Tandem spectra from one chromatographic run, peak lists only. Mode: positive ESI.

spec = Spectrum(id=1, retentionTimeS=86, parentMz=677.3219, mz=np.array([158.093, 175.121, 271.109, 339.166, 340.173, 345.031, 493.097, 526.428, 580.045, 583.184]), intensity=np.array([130, 799, 143, 1000, 163, 183, 105, 158, 105, 154]))

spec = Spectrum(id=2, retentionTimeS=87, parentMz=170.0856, mz=np.array([116.071, 130.096, 135.045, 158.092, 165.055, 165.089, 166.058]), intensity=np.array([58, 24, 24, 25, 1000, 33, 119]))

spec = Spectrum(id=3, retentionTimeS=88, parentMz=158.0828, mz=np.array([112.089, 128.074, 139.125, 141.956, 158.082]), intensity=np.array([193, 266, 250, 226, 1000]))

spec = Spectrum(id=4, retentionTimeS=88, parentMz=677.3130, mz=np.array([175.122, 176.107, 176.129, 204.122, 339.165, 360.959, 457.945, 476.056, 541.957, 583.124]), intensity=np.array([576, 177, 157, 161, 1000, 229, 139, 135, 143, 169]))

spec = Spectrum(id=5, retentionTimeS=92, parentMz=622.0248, mz=np.array([215.910, 267.936, 333.940, 337.033, 349.944, 433.985, 455.012, 455.990, 539.996, 622.025]), intensity=np.array([58, 51, 58, 53, 50, 57, 57, 50, 128, 1000]))

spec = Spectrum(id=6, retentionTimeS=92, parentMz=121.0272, mz=np.array([111.550, 121.028]), intensity=np.array([64, 1000]))

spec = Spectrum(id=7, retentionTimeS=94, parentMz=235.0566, mz=np.array([139.033, 235.060]), intensity=np.array([256, 1000]))

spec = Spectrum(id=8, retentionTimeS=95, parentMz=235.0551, mz=np.array([167.019, 176.086, 213.005, 216.119, 235.059]), intensity=np.array([62, 96, 178, 90, 1000]))

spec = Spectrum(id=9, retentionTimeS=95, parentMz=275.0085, mz=np.array([122.979, 172.029, 180.961, 189.992, 190.173, 208.004, 220.969, 233.986, 251.996, 259.122]), intensity=np.array([315, 206, 290, 352, 197, 271, 279, 434, 1000, 276]))

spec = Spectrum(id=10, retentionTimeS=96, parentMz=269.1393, mz=np.array([112.113, 113.070, 133.085, 165.053, 183.113, 187.116, 205.029, 229.118, 230.112, 251.102]), intensity=np.array([166, 175, 169, 169, 270, 1000, 158, 486, 214, 171]))

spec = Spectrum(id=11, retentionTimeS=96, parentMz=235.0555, mz=np.array([110.070, 156.074, 158.089, 213.005, 235.056]), intensity=np.array([182, 171, 192, 132, 1000]))

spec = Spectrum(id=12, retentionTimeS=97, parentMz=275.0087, mz=np.array([152.958, 183.114, 187.123, 227.114, 229.118, 233.991, 235.057, 251.997, 252.038, 266.028]), intensity=np.array([402, 377, 450, 341, 390, 691, 450, 1000, 341, 369]))

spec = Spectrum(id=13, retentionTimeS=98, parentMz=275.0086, mz=np.array([139.042, 154.122, 190.010, 198.979, 210.969, 211.143, 224.949, 234.004, 251.996, 257.242]), intensity=np.array([535, 250, 264, 253, 216, 221, 250, 305, 1000, 195]))

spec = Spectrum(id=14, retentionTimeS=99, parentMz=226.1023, mz=np.array([155.048, 163.024, 168.070, 169.133, 204.959, 208.110, 226.101]), intensity=np.array([427, 138, 766, 462, 614, 662, 1000]))

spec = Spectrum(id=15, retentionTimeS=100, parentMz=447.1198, mz=np.array([133.061, 180.081, 235.058, 242.050, 270.970, 276.082, 278.089, 293.097, 318.133, 359.989]), intensity=np.array([157, 146, 1000, 123, 110, 128, 106, 118, 117, 133]))

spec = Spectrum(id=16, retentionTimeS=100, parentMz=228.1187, mz=np.array([90.974, 116.069, 150.064, 154.059, 163.941, 167.100, 183.114, 186.958, 210.109]), intensity=np.array([650, 993, 308, 476, 517, 678, 1000, 483, 699]))

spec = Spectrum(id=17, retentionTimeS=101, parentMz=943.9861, mz=np.array([161.025, 235.053, 389.773, 496.913, 543.001, 549.859, 646.199, 713.082, 792.511, 943.990]), intensity=np.array([211, 384, 190, 233, 233, 409, 229, 233, 183, 1000]))

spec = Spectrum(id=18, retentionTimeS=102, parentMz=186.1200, mz=np.array([111.045, 140.992, 143.116, 160.209]), intensity=np.array([231, 217, 1000, 53]))

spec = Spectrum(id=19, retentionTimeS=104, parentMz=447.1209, mz=np.array([137.066, 170.060, 235.059, 236.093, 237.119, 245.083, 276.094, 405.019, 418.221, 432.120]), intensity=np.array([121, 167, 1000, 114, 130, 156, 138, 135, 121, 129]))

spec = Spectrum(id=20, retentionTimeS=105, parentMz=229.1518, mz=np.array([116.071, 186.121, 187.165, 211.100, 211.151]), intensity=np.array([1000, 402, 48, 203, 351]))

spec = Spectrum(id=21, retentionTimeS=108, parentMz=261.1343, mz=np.array([86.094, 130.048, 132.105, 198.114, 221.974, 242.149, 243.128, 261.132]), intensity=np.array([69, 98, 87, 67, 31, 37, 80, 1000]))

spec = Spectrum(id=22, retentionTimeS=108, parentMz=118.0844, mz=np.array([75.055]), intensity=np.array([1000]))

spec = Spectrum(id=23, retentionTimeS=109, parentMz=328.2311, mz=np.array([128.067, 175.055, 183.154, 214.127, 219.132, 222.119, 240.131, 270.138, 283.148, 283.177]), intensity=np.array([342, 442, 337, 357, 342, 432, 392, 357, 467, 1000]))

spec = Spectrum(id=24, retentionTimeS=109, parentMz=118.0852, mz=np.array([100.072, 118.085]), intensity=np.array([198, 1000]))

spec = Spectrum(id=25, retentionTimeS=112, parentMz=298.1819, mz=np.array([121.090, 177.112, 198.126, 239.147, 253.128, 258.253, 260.087, 276.262, 283.181, 298.181]), intensity=np.array([155, 151, 210, 146, 603, 257, 155, 174, 342, 1000]))

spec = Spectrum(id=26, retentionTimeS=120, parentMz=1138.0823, mz=np.array([144.079, 145.084, 217.098, 218.100, 298.120, 425.054, 487.105, 535.183, 899.275, 922.012]), intensity=np.array([109, 57, 1000, 83, 44, 43, 61, 50, 50, 519]))

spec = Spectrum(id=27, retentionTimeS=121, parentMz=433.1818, mz=np.array([144.081, 146.089, 216.135, 217.096, 218.100, 223.094, 228.122, 236.116, 302.157, 357.053]), intensity=np.array([454, 112, 109, 1000, 142, 185, 509, 129, 145, 117]))

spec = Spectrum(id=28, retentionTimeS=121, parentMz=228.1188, mz=np.array([121.026, 126.062, 144.086, 147.113, 156.140, 185.107, 209.134, 211.105, 212.088]), intensity=np.array([1000, 70, 223, 586, 484, 509, 274, 701, 663]))

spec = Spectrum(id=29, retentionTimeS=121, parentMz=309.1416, mz=np.array([145.081, 171.092, 173.109, 184.064, 199.088, 217.093, 218.100, 249.106, 251.181, 267.121]), intensity=np.array([738, 298, 487, 320, 291, 1000, 422, 313, 334, 291]))

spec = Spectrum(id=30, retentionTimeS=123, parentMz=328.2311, mz=np.array([86.096, 121.026, 125.076, 133.084, 190.110, 247.119, 282.191, 283.176, 284.176, 310.182]), intensity=np.array([167, 152, 81, 73, 79, 398, 75, 1000, 154, 82]))

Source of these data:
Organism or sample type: Homo sapiens
MS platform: maXis
Study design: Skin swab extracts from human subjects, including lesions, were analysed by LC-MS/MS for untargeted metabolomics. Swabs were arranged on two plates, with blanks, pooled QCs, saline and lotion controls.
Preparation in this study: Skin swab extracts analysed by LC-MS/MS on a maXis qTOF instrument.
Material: skin swab extract
Study: skin swabs
Tags: skin swabs, lesions
